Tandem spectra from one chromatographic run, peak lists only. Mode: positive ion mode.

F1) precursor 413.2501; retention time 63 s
198.130 <18>
216.142 <100>
217.146 <8>
232.141 <6>
234.153 <26>
235.156 <4>
377.224 <8>
395.239 <5>
413.251 <17>

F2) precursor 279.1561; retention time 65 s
97.037 <20>
98.070 <15>
105.079 <13>
109.036 <16>
112.085 <35>
126.102 <15>
142.096 <19>
150.099 <18>
154.101 <28>
162.101 <26>
171.106 <20>
176.094 <15>
177.101 <30>
180.118 <22>
186.110 <27>
195.119 <25>
198.129 <47>
214.132 <15>
216.142 <100>
227.157 <17>
233.160 <15>
243.129 <20>

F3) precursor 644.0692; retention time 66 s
122.936 <12>
164.935 <4>
196.890 <8>
207.061 <4>
226.970 <10>
232.929 <11>
242.945 <11>
258.922 <8>
260.931 <5>
287.121 <4>
300.929 <13>
303.945 <4>
316.895 <5>
369.130 <4>
396.214 <4>
436.910 <4>
437.241 <4>
521.288 <5>
597.339 <4>
641.350 <13>
642.359 <6>
644.066 <100>

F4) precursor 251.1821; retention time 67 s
110.068 <6>
111.094 <5>
126.104 <5>
127.049 <6>
129.044 <5>
136.092 <7>
138.097 <5>
139.106 <6>
150.107 <13>
151.964 <4>
154.101 <20>
156.113 <12>
180.117 <6>
180.910 <7>
198.099 <8>
198.130 <65>
215.156 <12>
216.142 <100>
217.144 <22>
218.152 <6>
233.170 <7>
235.157 <4>

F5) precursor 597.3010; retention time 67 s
106.961 <3>
122.934 <16>
174.952 <6>
190.932 <3>
195.126 <6>
242.945 <21>
258.921 <13>
271.152 <3>
273.165 <4>
279.149 <3>
313.165 <8>
315.177 <9>
357.195 <5>
433.223 <6>
434.226 <5>
435.234 <15>
436.242 <4>
447.229 <4>
477.249 <27>
478.254 <7>
561.279 <5>
597.304 <100>

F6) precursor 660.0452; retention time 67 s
106.959 <14>
122.934 <60>
124.931 <33>
174.952 <35>
180.910 <20>
190.925 <20>
207.070 <33>
226.972 <54>
232.927 <18>
242.949 <100>
244.947 <21>
248.911 <22>
258.921 <65>
274.895 <42>
316.899 <39>
317.904 <14>
318.897 <22>
343.057 <16>
378.940 <21>
537.281 <19>
657.331 <52>
658.339 <18>

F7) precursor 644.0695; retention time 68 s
106.959 <8>
122.935 <44>
174.952 <8>
190.929 <7>
191.091 <8>
207.069 <17>
226.967 <16>
232.931 <13>
236.918 <5>
242.947 <35>
258.923 <31>
260.919 <9>
274.897 <10>
300.915 <6>
332.874 <7>
378.933 <11>
384.891 <7>
396.914 <5>
521.292 <7>
641.339 <16>
642.352 <8>
644.067 <100>

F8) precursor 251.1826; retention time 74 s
112.086 <5>
142.098 <4>
154.098 <24>
155.101 <4>
156.115 <6>
180.118 <6>
198.132 <86>
199.134 <10>
215.158 <12>
216.143 <100>
217.147 <12>
233.168 <5>
234.154 <6>
251.181 <9>

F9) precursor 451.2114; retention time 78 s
122.935 <8>
143.044 <9>
167.128 <10>
169.110 <7>
179.130 <6>
180.910 <18>
209.143 <49>
210.149 <7>
211.124 <13>
248.904 <9>
287.184 <7>
289.147 <12>
293.173 <11>
299.184 <8>
301.153 <11>
329.198 <54>
330.189 <13>
331.158 <45>
333.154 <6>
415.184 <8>
449.253 <32>
451.215 <100>

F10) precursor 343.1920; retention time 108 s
102.062 <8>
121.067 <8>
127.099 <100>
128.100 <16>
130.092 <10>
141.078 <13>
145.061 <10>
152.099 <11>
155.096 <25>
158.111 <14>
169.114 <16>
175.131 <9>
180.115 <9>
189.103 <49>
191.087 <8>
209.109 <12>
216.152 <12>
251.149 <10>
286.173 <13>
306.143 <10>
308.189 <10>
309.176 <9>

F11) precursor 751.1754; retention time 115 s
130.097 <94>
131.102 <5>
622.085 <100>
623.087 <16>

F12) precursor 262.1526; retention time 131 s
96.086 <8>
102.098 <6>
110.076 <8>
114.097 <7>
127.049 <6>
129.114 <16>
130.100 <13>
139.066 <6>
142.095 <9>
143.071 <10>
148.073 <6>
150.102 <7>
161.083 <8>
180.119 <6>
198.129 <46>
199.135 <12>
216.143 <100>
217.145 <20>
218.150 <6>
225.149 <8>
244.138 <35>
245.141 <7>

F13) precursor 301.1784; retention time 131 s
113.081 <6>
127.097 <100>
128.080 <5>
129.115 <6>
141.113 <12>
142.116 <13>
147.090 <5>
155.095 <59>
169.114 <23>
185.107 <5>
189.103 <6>
226.132 <6>
244.151 <18>
255.135 <6>
270.182 <5>

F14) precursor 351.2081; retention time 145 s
122.069 <17>
126.103 <34>
128.082 <18>
152.086 <15>
164.120 <26>
171.097 <11>
175.137 <13>
188.111 <32>
197.110 <9>
221.153 <17>
222.145 <11>
223.163 <21>
225.144 <13>
239.155 <10>
265.140 <29>
266.148 <11>
267.158 <100>
268.163 <13>
279.159 <12>
297.177 <9>
313.167 <19>
325.225 <12>

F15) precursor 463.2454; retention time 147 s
108.052 <14>
138.067 <15>
155.094 <31>
156.079 <9>
169.113 <9>
197.117 <10>
205.115 <89>
206.116 <11>
233.110 <40>
235.130 <54>
236.129 <14>
244.149 <26>
253.141 <48>
254.137 <28>
263.122 <13>
301.170 <11>
304.159 <16>
379.193 <100>
380.200 <26>
409.208 <20>
410.219 <9>
427.228 <9>

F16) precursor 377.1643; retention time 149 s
102.063 <58>
110.085 <11>
128.084 <10>
133.072 <40>
140.081 <12>
154.062 <18>
157.076 <10>
159.092 <11>
171.092 <11>
172.076 <18>
173.078 <10>
175.135 <14>
181.075 <21>
182.060 <39>
199.088 <25>
203.119 <11>
217.101 <100>
227.087 <27>
244.126 <12>
245.098 <17>
361.229 <12>
375.208 <42>

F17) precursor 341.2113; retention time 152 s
96.090 <5>
113.117 <5>
127.097 <32>
128.081 <7>
130.062 <9>
147.090 <39>
171.096 <5>
181.115 <6>
189.100 <13>
192.117 <7>
194.106 <7>
195.094 <27>
195.135 <5>
198.110 <7>
211.132 <5>
225.150 <5>
227.125 <30>
244.150 <100>
245.151 <18>
256.104 <5>
296.178 <8>
324.199 <6>

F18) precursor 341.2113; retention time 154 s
97.033 <7>
99.068 <7>
127.094 <10>
130.061 <19>
130.095 <8>
131.069 <9>
147.089 <45>
153.082 <9>
155.094 <6>
172.075 <7>
189.102 <14>
193.111 <6>
195.094 <15>
195.128 <8>
199.128 <7>
227.123 <11>
244.150 <100>
245.154 <29>
255.148 <7>
258.123 <10>
272.170 <9>
341.212 <19>

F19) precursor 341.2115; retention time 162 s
126.066 <13>
127.097 <14>
130.060 <27>
144.078 <23>
147.088 <48>
160.072 <13>
161.083 <8>
172.079 <9>
178.085 <20>
190.084 <27>
195.092 <15>
210.092 <19>
227.124 <20>
244.148 <100>
245.152 <9>
256.107 <47>
258.118 <15>
276.136 <10>
304.131 <18>
322.148 <21>
323.139 <8>
341.210 <11>

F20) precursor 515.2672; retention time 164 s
95.067 <6>
102.060 <5>
110.080 <7>
112.097 <7>
115.097 <11>
126.078 <5>
155.058 <20>
172.086 <10>
187.082 <5>
205.102 <14>
216.130 <6>
217.141 <6>
225.150 <6>
294.140 <7>
308.161 <8>
311.172 <14>
344.194 <12>
351.175 <12>
386.213 <17>
420.983 <6>
461.240 <6>
515.266 <100>

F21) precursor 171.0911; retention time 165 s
97.081 <9>
98.070 <6>
100.050 <12>
106.079 <7>
109.039 <8>
114.065 <6>
115.068 <8>
115.094 <6>
124.087 <5>
125.081 <15>
127.054 <6>
134.071 <47>
141.078 <10>
143.093 <26>
152.085 <10>
169.061 <6>
169.083 <11>
171.090 <100>

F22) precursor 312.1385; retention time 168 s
104.064 <20>
108.054 <17>
127.047 <25>
133.042 <91>
138.066 <23>
141.111 <28>
143.071 <19>
150.070 <20>
152.084 <18>
156.083 <18>
161.083 <33>
169.113 <30>
182.089 <20>
184.076 <26>
200.109 <72>
202.089 <23>
212.091 <33>
220.100 <26>
230.104 <54>
248.117 <57>
276.114 <100>
294.122 <54>

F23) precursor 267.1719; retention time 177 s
102.062 <5>
110.081 <9>
122.077 <22>
124.096 <10>
128.080 <5>
141.075 <6>
144.079 <6>
183.127 <7>
192.127 <6>
209.157 <14>
210.144 <4>
211.125 <100>
225.149 <8>
228.145 <8>
237.154 <19>
239.173 <15>
249.157 <5>
250.140 <6>

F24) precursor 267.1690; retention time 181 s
101.069 <9>
110.081 <18>
122.081 <100>
123.089 <73>
124.095 <35>
138.101 <7>
139.110 <13>
141.078 <19>
163.100 <8>
164.136 <8>
180.121 <10>
183.131 <8>
206.120 <7>
209.159 <64>
210.162 <7>
211.126 <66>
237.156 <60>
238.155 <14>
239.171 <74>
240.175 <13>
249.161 <27>
267.170 <64>

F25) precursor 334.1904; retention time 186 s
102.066 <14>
112.087 <11>
114.103 <11>
128.086 <9>
129.114 <16>
143.097 <12>
148.071 <13>
149.069 <19>
155.097 <9>
159.125 <100>
160.128 <11>
183.093 <10>
189.113 <9>
201.104 <9>
201.135 <10>
212.129 <9>
228.145 <10>
247.152 <13>
248.151 <9>
253.143 <11>
255.157 <11>
264.169 <9>

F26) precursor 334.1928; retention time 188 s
114.096 <12>
116.105 <8>
118.101 <7>
129.116 <10>
130.063 <15>
130.089 <9>
147.097 <9>
148.072 <16>
154.064 <12>
156.084 <10>
159.128 <100>
160.133 <11>
161.099 <7>
173.100 <10>
174.103 <7>
217.091 <7>
246.166 <12>
247.154 <8>
252.121 <7>
253.132 <8>
257.143 <7>
304.194 <8>

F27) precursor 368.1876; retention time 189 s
126.069 <10>
169.071 <13>
170.095 <25>
183.116 <12>
188.109 <80>
189.111 <10>
206.116 <12>
207.127 <12>
209.115 <19>
211.120 <11>
216.108 <19>
217.112 <11>
218.110 <11>
234.118 <25>
262.115 <11>
332.163 <78>
333.169 <16>
334.170 <11>
350.177 <100>
351.175 <28>
357.206 <11>
360.179 <11>

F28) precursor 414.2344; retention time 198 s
110.081 <15>
125.081 <12>
127.100 <39>
143.095 <23>
147.090 <34>
148.087 <11>
150.145 <8>
155.094 <31>
171.092 <24>
189.104 <17>
211.131 <20>
216.148 <7>
227.136 <13>
244.150 <100>
245.153 <23>
284.148 <12>
286.170 <13>
301.179 <21>
302.178 <9>
322.170 <10>
396.213 <9>
414.229 <32>

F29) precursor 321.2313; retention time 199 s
99.097 <8>
110.079 <9>
112.059 <100>
112.092 <8>
129.116 <7>
138.085 <5>
140.119 <21>
143.136 <6>
164.120 <16>
165.008 <8>
165.126 <13>
172.069 <5>
176.120 <23>
180.073 <6>
193.150 <5>
194.133 <6>
225.148 <6>
237.110 <5>
237.181 <73>
238.183 <21>
249.182 <11>
267.193 <7>

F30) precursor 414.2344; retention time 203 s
127.097 <21>
130.058 <10>
141.114 <17>
143.098 <15>
147.088 <21>
155.095 <43>
169.112 <29>
171.094 <54>
189.102 <19>
195.097 <8>
211.125 <21>
226.137 <14>
227.124 <21>
244.151 <100>
245.153 <16>
256.152 <7>
268.159 <15>
282.165 <7>
286.161 <18>
301.175 <41>
339.194 <11>
414.239 <19>

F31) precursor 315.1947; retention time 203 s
98.108 <9>
127.098 <26>
129.115 <10>
141.114 <10>
143.134 <13>
149.073 <9>
155.094 <40>
175.133 <13>
187.126 <100>
188.126 <25>
212.160 <12>
217.144 <11>
221.135 <10>
225.145 <9>
226.137 <18>
230.150 <9>
244.151 <19>
250.098 <9>
255.167 <9>
267.177 <9>
297.168 <9>
298.166 <9>

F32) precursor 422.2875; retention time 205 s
145.108 <17>
164.122 <14>
173.068 <19>
174.102 <18>
179.139 <13>
192.114 <14>
195.163 <14>
211.150 <14>
223.089 <14>
225.145 <27>
228.149 <24>
241.177 <100>
243.194 <16>
291.178 <13>
336.179 <12>
338.165 <13>
338.244 <53>
339.183 <12>
339.239 <17>
368.239 <17>
404.276 <13>
422.293 <18>

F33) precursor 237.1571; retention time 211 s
95.066 <8>
99.097 <8>
106.059 <8>
109.893 <8>
110.082 <100>
110.112 <9>
111.095 <9>
123.070 <8>
132.095 <7>
141.078 <9>
154.006 <7>
164.129 <40>
165.136 <10>
166.070 <13>
168.106 <9>
191.146 <7>
203.123 <9>
209.165 <9>
210.163 <7>
219.148 <10>
221.137 <8>
228.143 <9>

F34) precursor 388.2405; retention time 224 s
110.078 <7>
125.081 <7>
126.089 <6>
130.097 <5>
151.102 <5>
179.134 <100>
180.133 <11>
184.119 <6>
196.122 <6>
207.132 <58>
208.131 <8>
209.147 <41>
210.148 <6>
227.129 <6>
238.177 <5>
256.152 <6>
304.193 <80>
305.194 <11>
316.194 <6>
334.211 <8>
335.215 <5>
352.215 <13>

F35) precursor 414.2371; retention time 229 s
97.089 <11>
127.097 <18>
143.094 <14>
155.090 <14>
189.102 <100>
190.105 <11>
195.126 <9>
198.134 <16>
216.140 <9>
217.135 <12>
228.118 <9>
238.140 <9>
243.111 <9>
244.150 <9>
277.155 <12>
286.167 <80>
287.172 <12>
317.202 <10>
336.717 <9>
353.221 <9>
378.230 <11>
414.236 <14>

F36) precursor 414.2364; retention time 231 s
110.080 <10>
147.092 <13>
150.079 <9>
155.097 <15>
171.129 <11>
175.091 <10>
175.133 <14>
181.112 <15>
185.112 <13>
189.104 <100>
190.106 <14>
209.108 <13>
211.128 <12>
212.120 <12>
216.138 <10>
244.156 <10>
256.147 <11>
286.166 <62>
301.180 <10>
363.205 <10>
385.217 <11>
414.234 <11>

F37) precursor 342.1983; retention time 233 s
116.081 <11>
119.061 <7>
122.068 <7>
148.048 <7>
154.953 <8>
156.094 <9>
164.122 <7>
166.107 <8>
167.102 <7>
173.111 <9>
181.110 <9>
184.080 <8>
199.122 <11>
207.049 <8>
221.126 <9>
225.119 <7>
227.122 <8>
228.122 <7>
231.034 <7>
245.136 <100>
246.137 <12>
342.202 <16>

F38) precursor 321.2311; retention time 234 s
98.067 <15>
110.069 <10>
111.058 <8>
126.065 <14>
140.123 <12>
142.134 <13>
143.132 <11>
153.074 <8>
164.121 <17>
176.121 <11>
177.122 <9>
194.141 <19>
197.120 <8>
211.122 <12>
230.158 <11>
237.180 <100>
238.182 <28>
249.178 <22>
267.193 <12>
302.195 <16>
303.215 <10>
304.159 <8>

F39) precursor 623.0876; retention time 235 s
126.002 <4>
269.958 <4>
287.973 <5>
289.968 <8>
290.953 <5>
291.963 <4>
311.975 <4>
331.984 <15>
351.994 <9>
353.988 <5>
394.006 <22>
414.013 <12>
416.010 <13>
456.028 <19>
458.027 <5>
476.037 <24>
478.031 <37>
479.032 <5>
540.055 <89>
541.059 <11>
558.066 <31>
623.089 <100>

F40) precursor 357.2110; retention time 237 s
96.090 <10>
122.083 <9>
127.097 <12>
128.085 <7>
130.059 <8>
130.099 <7>
143.094 <19>
150.112 <7>
155.097 <8>
164.096 <23>
165.104 <7>
171.093 <12>
187.125 <100>
188.127 <17>
227.164 <8>
244.153 <24>
260.150 <8>
268.151 <7>
311.145 <7>
313.159 <11>
331.257 <7>
357.212 <20>

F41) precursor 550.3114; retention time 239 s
125.082 <13>
179.131 <8>
207.127 <16>
209.144 <36>
292.194 <8>
304.194 <32>
305.196 <12>
316.190 <12>
334.198 <12>
335.206 <12>
352.219 <14>
370.239 <14>
372.231 <15>
394.234 <16>
412.242 <23>
436.246 <40>
496.273 <51>
497.270 <12>
514.287 <100>
515.289 <48>
532.296 <30>
550.307 <16>

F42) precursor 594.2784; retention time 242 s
102.066 <11>
150.068 <24>
157.111 <12>
161.102 <12>
162.065 <12>
174.085 <12>
180.078 <34>
189.104 <100>
198.097 <15>
199.093 <12>
207.093 <15>
251.089 <31>
271.114 <14>
278.134 <15>
281.094 <16>
299.116 <22>
322.131 <26>
324.142 <15>
352.143 <29>
370.161 <24>
462.240 <14>
464.748 <11>

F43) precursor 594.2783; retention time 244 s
171.092 <10>
179.099 <11>
180.080 <25>
189.103 <100>
190.107 <14>
199.090 <13>
207.091 <13>
209.111 <15>
225.139 <11>
251.088 <21>
260.146 <13>
278.141 <16>
281.105 <25>
299.114 <31>
308.145 <15>
322.135 <32>
324.140 <10>
352.145 <14>
370.154 <13>
380.188 <10>
510.304 <13>
540.243 <21>

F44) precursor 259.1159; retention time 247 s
96.042 <6>
98.991 <10>
110.081 <9>
111.054 <6>
114.104 <7>
121.083 <32>
122.067 <7>
129.076 <11>
149.083 <48>
167.096 <66>
181.078 <7>
184.117 <6>
192.120 <6>
195.094 <100>
196.099 <22>
203.929 <11>
213.107 <43>
214.104 <7>
223.095 <8>
241.099 <9>
256.960 <10>
259.114 <51>

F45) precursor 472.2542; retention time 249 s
115.094 <7>
129.077 <14>
130.059 <7>
148.074 <13>
181.112 <9>
183.046 <10>
205.102 <24>
209.111 <19>
219.067 <6>
223.133 <9>
226.136 <7>
240.168 <27>
244.144 <8>
251.131 <17>
268.164 <19>
283.159 <7>
308.161 <20>
343.202 <18>
344.198 <9>
373.211 <6>
457.204 <7>
472.257 <100>

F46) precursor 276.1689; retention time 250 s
97.039 <14>
98.104 <10>
126.068 <8>
127.048 <14>
129.076 <10>
130.055 <8>
139.056 <11>
143.068 <11>
143.130 <17>
156.082 <9>
161.081 <19>
165.084 <7>
167.098 <13>
176.975 <8>
179.127 <8>
180.075 <18>
195.092 <36>
212.145 <23>
226.128 <10>
230.158 <100>
258.154 <25>
276.171 <12>

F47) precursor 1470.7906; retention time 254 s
98.994 <10>
194.076 <4>
196.978 <81>
198.986 <4>
294.966 <72>
392.951 <100>
394.952 <4>
415.159 <5>
490.934 <76>
492.937 <9>
588.925 <55>
686.905 <39>
784.892 <19>
882.884 <11>
980.879 <11>
1078.866 <8>

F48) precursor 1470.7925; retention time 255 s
98.990 <4>
196.979 <85>
245.104 <6>
294.966 <91>
343.087 <14>
392.949 <74>
441.070 <8>
490.934 <100>
588.921 <48>
686.908 <35>
784.896 <25>
882.876 <12>
980.891 <6>
1032.719 <5>
1078.846 <6>

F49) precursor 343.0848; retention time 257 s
113.044 <100>
123.053 <5>
136.089 <11>
144.080 <5>
147.058 <4>
148.087 <11>
165.071 <9>
182.097 <5>
262.133 <5>
280.143 <23>
281.153 <4>
308.142 <13>
326.155 <6>

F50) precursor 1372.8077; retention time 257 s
98.990 <4>
171.095 <4>
196.978 <80>
245.098 <4>
246.105 <5>
294.964 <92>
392.952 <100>
441.067 <4>
490.936 <84>
492.950 <9>
539.067 <4>
588.926 <56>
686.906 <26>
784.882 <14>
882.870 <12>

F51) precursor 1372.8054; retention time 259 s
98.996 <9>
196.979 <67>
198.980 <5>
245.101 <8>
261.060 <4>
294.926 <4>
294.965 <83>
296.975 <5>
311.989 <4>
343.076 <7>
392.951 <100>
441.073 <4>
489.172 <4>
490.937 <96>
588.922 <50>
686.909 <26>
784.891 <12>
882.880 <6>

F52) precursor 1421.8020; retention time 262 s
98.992 <29>
196.977 <100>
242.133 <4>
247.149 <5>
294.965 <74>
296.972 <10>
343.085 <18>
392.951 <45>
394.957 <4>
441.073 <10>
490.932 <55>
492.950 <4>
535.822 <5>
588.925 <45>
686.905 <23>
784.899 <15>
882.868 <14>
884.896 <5>

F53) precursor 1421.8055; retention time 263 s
98.995 <8>
196.979 <87>
245.097 <13>
279.073 <7>
294.963 <100>
296.962 <5>
343.087 <9>
344.084 <4>
392.952 <48>
441.073 <8>
490.937 <63>
539.082 <4>
588.916 <37>
686.910 <38>
784.887 <26>
882.890 <12>
961.876 <4>
980.860 <11>
1078.857 <11>
1176.857 <4>

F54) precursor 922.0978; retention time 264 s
136.953 <10>
196.982 <7>
240.930 <4>
270.951 <6>
332.910 <9>
350.925 <16>
377.207 <4>
416.907 <5>
430.227 <5>
430.897 <50>
431.900 <6>
432.909 <7>
448.928 <4>
472.267 <4>
480.257 <4>
480.764 <4>
528.889 <10>
529.255 <4>
658.013 <4>
670.175 <4>
790.028 <4>
922.088 <100>

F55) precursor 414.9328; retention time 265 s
120.976 <100>
138.990 <5>
149.075 <7>
218.963 <24>
254.979 <5>
286.157 <6>
318.926 <4>
336.928 <5>

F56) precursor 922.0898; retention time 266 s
136.957 <4>
333.209 <4>
335.105 <3>
350.929 <18>
382.899 <3>
383.732 <3>
385.231 <4>
416.902 <6>
424.390 <3>
429.728 <4>
430.857 <5>
430.900 <45>
432.205 <3>
434.224 <4>
448.905 <3>
514.899 <4>
528.273 <4>
528.889 <8>
594.539 <4>
638.365 <3>
694.040 <3>
922.092 <100>

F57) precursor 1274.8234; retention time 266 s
196.978 <65>
214.836 <5>
294.966 <100>
296.978 <4>
340.707 <5>
392.952 <89>
490.935 <47>
588.918 <20>
592.623 <5>
686.915 <8>

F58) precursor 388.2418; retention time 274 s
125.083 <23>
155.048 <6>
164.118 <9>
179.135 <73>
180.138 <14>
182.997 <6>
183.045 <8>
191.134 <6>
207.126 <33>
209.149 <52>
210.152 <17>
211.043 <7>
226.183 <9>
229.054 <8>
292.192 <7>
304.196 <100>
305.202 <13>
316.201 <9>
334.207 <11>
335.222 <6>
352.215 <12>
370.234 <9>

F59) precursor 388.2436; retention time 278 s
112.084 <6>
125.077 <10>
136.070 <6>
153.076 <5>
155.046 <5>
179.135 <100>
180.135 <15>
181.151 <9>
183.042 <11>
191.143 <5>
202.102 <5>
207.132 <43>
209.146 <52>
210.153 <14>
238.176 <23>
275.175 <5>
304.195 <79>
305.198 <12>
316.197 <10>
334.206 <24>
352.223 <14>
370.233 <6>

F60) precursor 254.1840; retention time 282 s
98.066 <15>
122.108 <8>
125.082 <23>
126.092 <4>
166.152 <7>
167.133 <56>
168.116 <5>
176.974 <4>
194.147 <29>
195.131 <100>
196.131 <17>
254.187 <22>

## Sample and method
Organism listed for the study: Colostethus panamansis
Mass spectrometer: maXis
Sample: extract: ethyl acetate; setting: dorsal skin; medium: R2A broth
Data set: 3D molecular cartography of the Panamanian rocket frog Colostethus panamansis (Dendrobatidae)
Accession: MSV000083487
